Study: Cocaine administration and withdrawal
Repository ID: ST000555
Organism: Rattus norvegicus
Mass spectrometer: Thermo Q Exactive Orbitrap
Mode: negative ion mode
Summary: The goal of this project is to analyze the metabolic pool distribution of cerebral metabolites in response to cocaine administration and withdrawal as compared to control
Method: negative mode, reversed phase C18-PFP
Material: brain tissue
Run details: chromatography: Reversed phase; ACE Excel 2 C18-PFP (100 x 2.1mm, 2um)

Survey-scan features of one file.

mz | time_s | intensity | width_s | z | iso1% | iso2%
589.3 | 251 | 1.5e4 | 3 | 1 | 41 | 17
502.2 | 251 | 1.4e4 | 2 | - | - | -
528.4 | 251 | 1.7e4 | 3 | 1 | 32 | 13
281.2 | 251 | 1.6e4 | 2 | - | - | -
791.0 | 251 | 1.5e4 | 4 | - | - | -
235.2 | 252 | 8.7e3 | 4 | - | - | -
539.3 | 252 | 1.7e4 | 2 | 1 | 39 | -
257.3 | 252 | 8.6e3 | 2 | 1 | 29 | -
828.6 | 252 | 8.4e3 | 3 | - | - | -
411.3 | 252 | 7.4e3 | 3 | - | - | -
385.1 | 253 | 1.3e4 | 2 | 1 | 38 | -
493.3 | 253 | 1.1e4 | 3 | 1 | 46 | -
904.1 | 253 | 1.2e4 | 3 | - | - | -
468.3 | 253 | 7.5e3 | 3 | - | - | -
596.3 | 254 | 2.0e4 | 3 | 1 | 33 | 20
307.2 | 254 | 9.0e3 | 2 | - | - | -
355.1 | 254 | 1.1e4 | 2 | - | - | -
414.3 | 255 | 3.2e4 | 3 | - | - | -
436.3 | 255 | 6.7e3 | 10 | - | - | -
295.2 | 255 | 6.7e3 | 3 | - | - | -
413.3 | 256 | 1.4e4 | 3 | - | - | -
417.2 | 256 | 9.7e3 | 3 | 1 | 35 | -
948.4 | 256 | 7.8e3 | 6 | 1 | 58 | -
977.4 | 256 | 9.1e3 | 2 | - | - | -
393.3 | 257 | 3.5e4 | 3 | - | - | -
986.8 | 257 | 1.1e4 | 3 | - | - | -
281.2 | 257 | 3.0e4 | 3 | 1 | 20 | -
431.2 | 257 | 1.5e4 | 2 | 1 | 39 | -
456.2 | 257 | 1.0e4 | 2 | - | - | -
319.2 | 257 | 6.7e3 | 2 | - | - | -
434.1 | 258 | 2.7e4 | 2 | 1 | 31 | -
439.3 | 258 | 1.7e4 | 2 | 1 | 24 | 16
962.2 | 258 | 3.6e4 | 4 | - | - | -
898.0 | 258 | 2.0e4 | 3 | - | - | -
528.3 | 258 | 1.0e4 | 2 | - | - | -
549.4 | 259 | 3.6e4 | 2 | 1 | 36 | 13
283.2 | 259 | 1.5e4 | 2 | - | - | -
502.3 | 259 | 1.0e4 | 2 | 1 | 41 | -
274.3 | 259 | 1.0e4 | 2 | - | - | -
971.6 | 259 | 8.4e3 | 5 | 1 | 76 | -
471.4 | 259 | 3.3e4 | 2 | 1 | 32 | -
902.0 | 259 | 1.5e4 | 4 | - | - | -
299.1 | 259 | 1.3e4 | 2 | - | - | -
347.2 | 259 | 1.0e4 | 2 | - | - | -
235.2 | 259 | 6.7e3 | 2 | - | - | -
539.3 | 260 | 1.0e4 | 2 | - | - | -
404.4 | 260 | 8.3e3 | 3 | - | - | -
596.3 | 260 | 7.7e3 | 3 | 1 | 50 | -
250.5 | 260 | 7.2e3 | 8 | - | - | -
487.3 | 260 | 2.9e4 | 2 | 1 | 30 | -
314.1 | 260 | 1.5e4 | 2 | - | - | -
509.3 | 260 | 7.8e3 | 3 | - | - | -
981.6 | 261 | 2.5e4 | 4 | - | - | -
423.3 | 261 | 1.9e4 | 2 | 1 | 24 | -
911.2 | 261 | 1.4e4 | 2 | - | - | -
587.4 | 261 | 7.8e3 | 2 | - | - | -
411.3 | 261 | 7.7e3 | 5 | - | - | -
336.2 | 261 | 6.8e3 | 2 | - | - | -
414.3 | 261 | 1.3e4 | 3 | - | - | -
369.2 | 261 | 8.7e3 | 3 | - | - | -
329.3 | 261 | 7.3e3 | 3 | - | - | -
410.3 | 262 | 2.2e4 | 4 | - | - | -
226.1 | 262 | 1.2e4 | 2 | - | - | -
351.2 | 262 | 1.2e4 | 2 | - | - | -
252.1 | 262 | 9.2e3 | 3 | - | - | -
745.7 | 262 | 7.2e3 | 4 | - | - | -
868.6 | 263 | 1.1e4 | 4 | - | - | -
229.1 | 263 | 2.0e4 | 3 | 1 | 16 | -
307.2 | 264 | 3.1e4 | 2 | 1 | 18 | -
391.0 | 264 | 1.3e4 | 3 | - | - | -
992.8 | 264 | 1.1e4 | 1 | - | - | -
413.3 | 264 | 1.0e4 | 2 | - | - | -
945.5 | 264 | 9.7e3 | 3 | 1 | 47 | -
206.2 | 264 | 9.5e3 | 2 | - | - | -
615.3 | 264 | 9.0e3 | 2 | - | - | -
637.3 | 264 | 7.1e3 | 2 | - | - | -
960.8 | 264 | 6.9e3 | 2 | - | - | -
331.2 | 265 | 2.7e4 | 3 | 1 | 25 | -
297.2 | 265 | 2.2e4 | 2 | 1 | 24 | -
459.3 | 265 | 1.3e4 | 2 | 1 | 38 | -
346.1 | 265 | 9.1e3 | 2 | - | - | -
675.0 | 265 | 7.1e3 | 3 | - | - | -
955.2 | 266 | 1.6e4 | 4 | - | - | -
189.1 | 267 | 1.4e4 | 2 | 1 | 18 | -
188.1 | 267 | 3.8e4 | 2 | - | - | -
235.3 | 267 | 3.0e4 | 2 | - | - | -
493.3 | 267 | 2.8e4 | 2 | 1 | 34 | -
304.2 | 267 | 1.5e4 | 2 | 1 | 17 | -
154.2 | 267 | 1.2e4 | 1 | - | - | -
466.3 | 267 | 1.0e4 | 2 | - | - | -
343.2 | 267 | 6.8e3 | 3 | 1 | 35 | -
599.1 | 267 | 6.7e3 | 3 | - | - | -
255.2 | 268 | 1.3e4 | 5 | 1 | 21 | -
239.1 | 268 | 8.6e3 | 3 | - | - | -
917.2 | 268 | 7.7e3 | 3 | - | - | -
355.2 | 269 | 3.6e4 | 2 | 1 | 34 | -
338.3 | 269 | 9.4e3 | 2 | - | - | -
354.3 | 269 | 8.3e3 | 2 | - | - | -
954.9 | 270 | 1.4e4 | 2 | 1 | 55 | -
796.3 | 270 | 8.7e3 | 2 | - | - | -
